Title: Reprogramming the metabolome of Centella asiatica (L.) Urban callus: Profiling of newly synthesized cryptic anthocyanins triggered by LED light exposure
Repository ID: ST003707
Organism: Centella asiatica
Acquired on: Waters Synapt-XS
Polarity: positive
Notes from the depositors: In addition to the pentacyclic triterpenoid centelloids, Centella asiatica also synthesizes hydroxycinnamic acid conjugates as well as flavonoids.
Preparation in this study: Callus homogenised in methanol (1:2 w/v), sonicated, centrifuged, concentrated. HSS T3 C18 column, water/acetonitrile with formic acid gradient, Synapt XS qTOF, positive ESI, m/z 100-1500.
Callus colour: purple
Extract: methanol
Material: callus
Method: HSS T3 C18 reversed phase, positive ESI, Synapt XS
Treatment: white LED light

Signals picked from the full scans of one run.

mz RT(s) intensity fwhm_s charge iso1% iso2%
228.246 945 3.4e2 2 - - -
281.271 945 3.3e2 5 - - -
644.540 945 2.7e2 2 - - -
495.427 946 3.8e2 1 - - -
228.251 946 2.9e2 3 - - -
518.417 946 2.4e2 4 - - -
280.284 946 6.9e2 3 - - -
474.383 946 3.2e2 5 1 31 -
601.535 946 2.8e2 3 - - -
195.136 946 2.7e2 3 - - -
239.166 946 2.5e2 4 - - -
595.415 946 2.2e2 3 2 78 -
576.548 946 4.1e2 4 - - -
711.540 946 3.0e2 2 - - -
231.144 946 2.5e2 3 - - -
364.336 946 2.4e2 1 - - -
539.453 946 2.2e2 4 - - -
451.398 946 6.0e2 3 - - -
207.140 946 4.0e2 11 - - -
239.171 947 3.1e2 3 - - -
268.289 947 2.2e2 4 - - -
600.558 947 3.5e2 4 1 56 -
495.423 947 2.3e2 3 - - -
199.190 948 5.9e2 2 - - -
1040.719 948 5.7e2 3 1 61 -
1041.697 948 4.2e2 3 1 37 18
1084.743 948 3.8e2 3 1 85 23
1084.719 948 3.7e2 3 - - -
728.590 948 2.7e2 2 - - -
687.548 948 2.2e2 6 - - -
355.314 949 3.5e2 14 - - -
359.275 949 2.6e2 2 - - -
997.680 949 5.0e2 2 - - -
283.285 949 4.6e2 8 - - -
281.267 949 3.6e2 5 - - -
337.300 949 2.9e2 4 - - -
1040.696 949 5.7e2 3 - - -
1040.743 949 4.5e2 3 - - -
600.546 949 3.9e2 2 - - -
709.537 949 3.0e2 8 1 46 -
688.560 949 2.7e2 4 - - -
388.367 949 2.6e2 3 - - -
1001.646 949 2.4e2 2 1 63 26
711.556 949 3.8e2 5 - - -
957.610 949 3.4e2 2 1 63 -
644.549 949 2.4e2 2 - - -
979.648 949 2.4e2 3 - - -
935.632 949 2.2e2 2 - - -
997.664 950 4.5e2 2 - - -
297.264 950 3.0e2 9 - - -
954.647 950 2.5e2 3 - - -
704.567 950 2.4e2 7 - - -
576.553 950 5.3e2 5 - - -
891.588 950 2.9e2 1 1 64 22
935.617 950 2.5e2 3 - - -
231.140 950 2.3e2 3 - - -
279.178 951 7.0e2 1 - - -
279.254 951 5.1e2 3 - - -
281.272 951 4.6e2 2 - - -
341.294 951 4.4e2 3 1 29 -
336.334 951 4.3e2 3 - - -
283.281 951 3.7e2 1 - - -
513.456 951 3.2e2 3 - - -
557.480 951 2.3e2 2 - - -
847.548 951 2.3e2 4 1 83 23
280.284 951 2.3e2 4 - - -
601.551 951 2.2e2 3 - - -
556.489 951 5.7e2 3 - - -
891.601 951 3.2e2 3 - - -
913.584 951 3.0e2 3 - - -
167.109 951 2.6e2 11 - - -
847.563 951 2.4e2 3 1 80 -
495.426 951 2.3e2 4 - - -
520.451 951 2.2e2 2 - - -
380.364 951 4.4e2 2 1 40 -
847.579 951 3.2e2 3 1 63 24
476.429 951 2.9e2 2 - - -
597.535 951 2.4e2 5 - - -
469.426 951 2.3e2 3 - - -
498.413 951 2.2e2 1 - - -
432.404 951 4.0e2 1 1 36 -
451.397 951 3.8e2 3 1 45 -
869.569 951 2.4e2 3 1 40 -
704.577 951 2.3e2 6 - - -
728.573 951 2.3e2 3 - - -
910.607 951 2.3e2 1 - - -
425.390 951 2.2e2 2 - - -
282.299 951 2.2e2 2 - - -
429.350 952 5.4e2 3 - - -
821.564 952 5.4e2 1 - - -
407.368 952 5.3e2 3 - - -
847.596 952 2.6e2 3 1 65 30
803.519 952 2.4e2 3 1 64 -
869.551 952 2.4e2 2 1 54 -
337.295 952 2.3e2 3 - - -
364.340 952 2.4e2 2 - - -
869.530 952 2.3e2 2 - - -
577.559 952 4.7e2 11 - - -
803.540 952 2.6e2 3 - - -
603.574 952 2.4e2 7 - - -
158.108 952 3.1e2 15 - - -
359.267 952 2.6e2 4 - - -
599.550 953 7.3e2 17 - - -
776.530 953 7.3e2 3 1 52 21
732.501 953 4.7e2 4 - - -
759.511 953 2.2e2 4 1 67 -
268.286 954 2.6e2 2 - - -
599.559 954 5.8e2 2 - - -
715.478 954 2.5e2 3 1 65 15
599.538 954 5.0e2 2 - - -
688.477 954 3.4e2 2 1 54 26
268.291 954 2.4e2 8 - - -
688.466 955 4.0e2 1 - - -
644.442 955 2.5e2 4 - - -
283.285 955 4.9e2 11 - - -
363.197 955 2.8e2 1 - - -
728.585 955 3.3e2 5 - - -
231.141 955 3.2e2 4 - - -
217.123 955 2.2e2 8 - - -
600.556 955 3.4e2 2 - - -
711.545 955 3.3e2 7 - - -
313.297 955 2.9e2 12 1 26 -
352.348 955 2.2e2 2 - - -
577.569 956 4.1e2 3 - - -
359.269 956 2.4e2 3 - - -
337.301 956 3.9e2 5 - - -
281.269 956 3.9e2 9 - - -
256.281 956 3.3e2 2 - - -
447.381 956 2.3e2 8 - - -
309.266 956 2.9e2 3 - - -
711.561 957 2.8e2 7 - - -
601.563 957 2.3e2 7 - - -
209.120 957 3.5e2 16 - - -
468.431 957 2.4e2 3 - - -
198.165 957 3.5e2 2 - - -
200.184 957 2.9e2 2 - - -
728.575 957 2.8e2 5 - - -
231.146 957 2.7e2 2 - - -
576.553 957 5.2e2 8 - - -
230.159 957 4.4e2 5 - - -
179.078 957 2.6e2 3 - - -
600.549 958 4.0e2 9 - - -
239.167 958 2.3e2 5 - - -
709.533 958 2.2e2 1 - - -
704.570 959 2.2e2 3 - - -
174.142 959 5.6e2 24 - - -
512.462 959 2.4e2 2 - - -
158.166 960 4.9e2 19 - - -
337.296 960 2.8e2 5 - - -
308.317 960 3.3e2 3 - - -
268.287 960 2.2e2 3 - - -
414.390 960 5.4e2 2 1 44 -
244.138 960 2.8e2 6 - - -
380.357 960 2.3e2 1 - - -
207.141 961 6.5e2 13 - - -
199.195 961 5.6e2 16 - - -
187.141 961 7.6e2 23 - - -
179.078 962 2.4e2 6 - - -
575.539 963 3.1e2 2 - - -
200.181 963 4.8e2 1 - - -
658.556 963 2.6e2 3 - - -
614.528 963 3.8e2 4 - - -
570.503 964 6.5e2 2 1 33 -
615.536 964 2.6e2 3 - - -
465.418 965 2.6e2 2 1 44 -
421.396 965 2.6e2 2 - - -
438.413 965 7.3e2 4 1 33 -
443.372 965 2.5e2 3 - - -
421.383 965 2.4e2 3 - - -
394.383 965 4.3e2 3 - - -
377.354 965 3.9e2 2 - - -
195.138 965 2.6e2 9 - - -
239.166 965 2.5e2 3 - - -
527.483 965 2.5e2 4 - - -
158.111 965 2.3e2 2 - - -
614.535 966 2.4e2 2 - - -
377.356 967 2.4e2 2 - - -
279.113 970 2.7e2 4 - - -
282.303 971 3.4e2 1 - - -
270.296 976 4.1e2 2 - - -
279.114 976 3.2e2 2 - - -
279.112 990 2.7e2 6 - - -
279.114 1012 3.2e2 1 - - -
279.120 1014 2.5e2 3 - - -
279.118 1018 2.9e2 2 - - -
279.116 1030 4.9e2 2 - - -
359.268 1064 3.1e2 1 - - -
359.267 1075 2.7e2 1 - - -
498.403 1079 7.4e2 1 - - -
435.394 1079 7.3e2 1 1 24 -
229.158 1079 3.6e2 4 - - -
360.271 1079 2.7e2 2 - - -
457.363 1079 2.5e2 1 - - -
290.199 1079 7.3e2 1 - - -
268.001 1079 7.0e2 1 - - -
246.151 1079 6.8e2 1 - - -
359.265 1079 6.4e2 2 - - -
189.127 1079 6.0e2 1 - - -
218.158 1079 6.0e2 2 - - -
365.266 1079 3.9e2 1 - - -
